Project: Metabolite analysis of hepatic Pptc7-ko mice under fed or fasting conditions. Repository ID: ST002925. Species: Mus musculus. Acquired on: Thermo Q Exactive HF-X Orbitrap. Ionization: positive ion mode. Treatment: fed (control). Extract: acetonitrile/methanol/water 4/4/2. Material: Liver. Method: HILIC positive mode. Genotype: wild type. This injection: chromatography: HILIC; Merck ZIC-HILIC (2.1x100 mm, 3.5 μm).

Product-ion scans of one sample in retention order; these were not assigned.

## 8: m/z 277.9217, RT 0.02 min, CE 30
strong (>30%): 107.9671

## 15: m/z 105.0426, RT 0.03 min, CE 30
strong (>30%): 84.3118 70.9494 72.4192 73.4517 75.2133

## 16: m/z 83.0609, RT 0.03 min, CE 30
strong (>30%): 83.0609
weak (<5%): 56.0501 55.0549

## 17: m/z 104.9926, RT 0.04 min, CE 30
strong (>30%): 60.0814 61.0847 59.0691 64.0164 79.0547 104.9924 103.0544 58.0657 95.0492

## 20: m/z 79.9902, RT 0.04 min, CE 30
strong (>30%): 53.0393

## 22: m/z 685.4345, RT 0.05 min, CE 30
strong (>30%): 685.4349
weak (<5%): 670.4119

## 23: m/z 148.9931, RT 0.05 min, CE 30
strong (>30%): 107.9671 121.0284
medium (5-30%): 108.0445 85.8925 96.1223 137.1477

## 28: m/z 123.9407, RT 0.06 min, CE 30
strong (>30%): 83.0609
medium (5-30%): 107.0606

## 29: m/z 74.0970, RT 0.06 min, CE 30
strong (>30%): 74.0970
medium (5-30%): 57.0454
weak (<5%): 56.0501 59.0736 58.0658 57.0342

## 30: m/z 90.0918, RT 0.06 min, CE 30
strong (>30%): 72.0814 90.0918
medium (5-30%): 70.0657

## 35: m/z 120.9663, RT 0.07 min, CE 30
strong (>30%): 93.0451 93.0701 105.0702 81.0451 91.0547 79.0548
medium (5-30%): 100.0226

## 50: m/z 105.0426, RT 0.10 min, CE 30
strong (>30%): 88.9675 87.5192 60.0932 51.7174 60.4497 68.2937 56.2354 50.2551 54.7689

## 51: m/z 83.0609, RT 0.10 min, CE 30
strong (>30%): 83.0609
medium (5-30%): 56.0502
weak (<5%): 55.0549

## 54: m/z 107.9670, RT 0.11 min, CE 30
strong (>30%): 81.0452 80.0499 93.0576 107.9669
medium (5-30%): 105.0414 78.9444

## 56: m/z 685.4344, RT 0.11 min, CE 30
strong (>30%): 685.4348
weak (<5%): 670.4128

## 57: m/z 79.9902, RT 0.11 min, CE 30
strong (>30%): 53.0392
medium (5-30%): 76.0197 70.0778 75.9241

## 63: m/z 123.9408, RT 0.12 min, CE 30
strong (>30%): 83.0609
medium (5-30%): 107.0606

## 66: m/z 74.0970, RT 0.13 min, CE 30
strong (>30%): 74.0970
medium (5-30%): 56.0501 57.0454
weak (<5%): 59.0736 58.0658 57.0341

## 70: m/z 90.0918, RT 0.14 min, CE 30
strong (>30%): 72.0813 90.0918
medium (5-30%): 70.0657

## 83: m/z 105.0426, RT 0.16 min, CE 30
strong (>30%): 50.0649 101.2529 75.4748 71.0477

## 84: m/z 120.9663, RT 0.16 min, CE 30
strong (>30%): 81.0452 93.0701 93.0450 105.0702 94.0654 79.0547 85.8883 95.0460 104.8685 114.1223
medium (5-30%): 51.9004

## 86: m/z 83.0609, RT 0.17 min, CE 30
strong (>30%): 83.0609
weak (<5%): 56.0501

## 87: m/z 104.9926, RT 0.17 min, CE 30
strong (>30%): 89.0144 95.9974

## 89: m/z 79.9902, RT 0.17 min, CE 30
strong (>30%): 53.0392 74.9930 66.9201

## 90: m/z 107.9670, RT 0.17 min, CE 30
strong (>30%): 107.9669 93.0575 81.0451 80.0499 67.0545 94.0183
medium (5-30%): 98.8978 82.9245

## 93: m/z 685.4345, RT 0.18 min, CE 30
strong (>30%): 685.4349

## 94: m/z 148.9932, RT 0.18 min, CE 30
strong (>30%): 107.9671 121.0285 108.0446 121.1107 130.0296 121.0396
medium (5-30%): 133.8540

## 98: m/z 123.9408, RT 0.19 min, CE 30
strong (>30%): 83.0609
medium (5-30%): 107.0607

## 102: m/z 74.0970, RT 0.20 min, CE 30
strong (>30%): 74.0970
medium (5-30%): 56.0502 57.0454
weak (<5%): 58.0658 59.0736 57.0342

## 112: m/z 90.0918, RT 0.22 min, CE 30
strong (>30%): 72.0814 90.0918
medium (5-30%): 70.0657

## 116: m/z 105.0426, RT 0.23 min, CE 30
strong (>30%): 74.1369 60.8593 68.4850

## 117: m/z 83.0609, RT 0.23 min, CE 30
strong (>30%): 83.0609
weak (<5%): 56.0501 55.0549

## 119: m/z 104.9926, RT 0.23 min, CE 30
strong (>30%): 61.0847 60.0814 59.0692 79.0547 58.0658 95.0495 85.8915 104.9926 61.0784
medium (5-30%): 103.0546 64.0165

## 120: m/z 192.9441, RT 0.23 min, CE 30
strong (>30%): 107.9671

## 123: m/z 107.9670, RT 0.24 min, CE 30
strong (>30%): 107.9671 80.0499 93.0577 81.0452
medium (5-30%): 91.9619

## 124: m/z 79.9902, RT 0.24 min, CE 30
strong (>30%): 53.0393 73.9208

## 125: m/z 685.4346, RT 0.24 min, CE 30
strong (>30%): 685.4347
weak (<5%): 670.4105

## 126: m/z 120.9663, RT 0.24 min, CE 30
strong (>30%): 81.0452 93.0451 105.0699 93.0702 79.0546 94.0654 103.0544 64.0606 64.9802

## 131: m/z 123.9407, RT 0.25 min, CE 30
strong (>30%): 83.0609
medium (5-30%): 107.0606

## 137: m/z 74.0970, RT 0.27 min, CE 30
strong (>30%): 74.0970
medium (5-30%): 56.0501 57.0454
weak (<5%): 58.0658 59.0736 57.0341

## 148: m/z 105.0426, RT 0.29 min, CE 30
strong (>30%): 51.0752 85.7080 65.8037 90.8085 75.0389 68.2181 93.2363 52.6697

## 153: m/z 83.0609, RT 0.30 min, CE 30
strong (>30%): 83.0609
weak (<5%): 56.0501

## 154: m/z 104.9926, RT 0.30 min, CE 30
strong (>30%): 60.0814 53.9951 61.0817 64.9375

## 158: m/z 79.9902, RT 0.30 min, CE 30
strong (>30%): 53.0393 65.0833

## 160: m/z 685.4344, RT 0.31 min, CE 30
strong (>30%): 685.4349
weak (<5%): 670.4097

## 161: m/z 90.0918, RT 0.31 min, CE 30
strong (>30%): 72.0814 90.0918
medium (5-30%): 70.0657

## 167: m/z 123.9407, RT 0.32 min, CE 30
strong (>30%): 83.0609
medium (5-30%): 107.0607

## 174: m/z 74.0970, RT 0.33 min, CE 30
strong (>30%): 74.0970
medium (5-30%): 56.0502 57.0454
weak (<5%): 58.0658 59.0736 57.0342

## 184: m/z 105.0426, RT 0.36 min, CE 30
strong (>30%): 96.7726

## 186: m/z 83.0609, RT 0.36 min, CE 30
strong (>30%): 83.0609
medium (5-30%): 56.0501

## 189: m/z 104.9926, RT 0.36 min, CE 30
strong (>30%): 60.0814 61.0847 100.1060 85.9779 52.9069

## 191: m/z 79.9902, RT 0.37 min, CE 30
strong (>30%): 53.0393

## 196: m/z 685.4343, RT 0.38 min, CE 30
strong (>30%): 685.4350
weak (<5%): 670.4108

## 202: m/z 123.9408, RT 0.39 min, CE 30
strong (>30%): 83.0609
medium (5-30%): 107.0606

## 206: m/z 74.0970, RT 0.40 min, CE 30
strong (>30%): 74.0970
medium (5-30%): 56.0502 57.0454
weak (<5%): 59.0736 58.0658 57.0342 70.0656

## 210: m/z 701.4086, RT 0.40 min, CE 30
strong (>30%): 701.4152
medium (5-30%): 300.0907 181.0724 637.7310 550.6092 372.8712 96.9491 159.0752 61.0924 81.1115

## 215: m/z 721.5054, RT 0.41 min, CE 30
strong (>30%): 59.0610

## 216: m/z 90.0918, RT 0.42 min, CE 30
strong (>30%): 72.0814 90.0918
medium (5-30%): 70.0657

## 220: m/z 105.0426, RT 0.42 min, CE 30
strong (>30%): 91.2648 84.2035 66.5313 59.1549 78.6400 75.4536 100.8043 55.0764

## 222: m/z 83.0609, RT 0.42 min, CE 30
strong (>30%): 83.0609
weak (<5%): 56.0501 55.0549

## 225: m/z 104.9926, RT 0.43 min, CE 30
strong (>30%): 79.0547 103.0544 91.8766

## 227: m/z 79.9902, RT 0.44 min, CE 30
strong (>30%): 53.0392 68.9794

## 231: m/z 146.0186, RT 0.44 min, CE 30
strong (>30%): 122.9696 58.0658 72.0813 121.9662 87.0445 101.0599 102.0917 57.0342 84.0812 123.9642 128.1070 106.0735 122.9637 104.9925 79.1048
medium (5-30%): 85.0567 53.9169 60.9913 62.9297
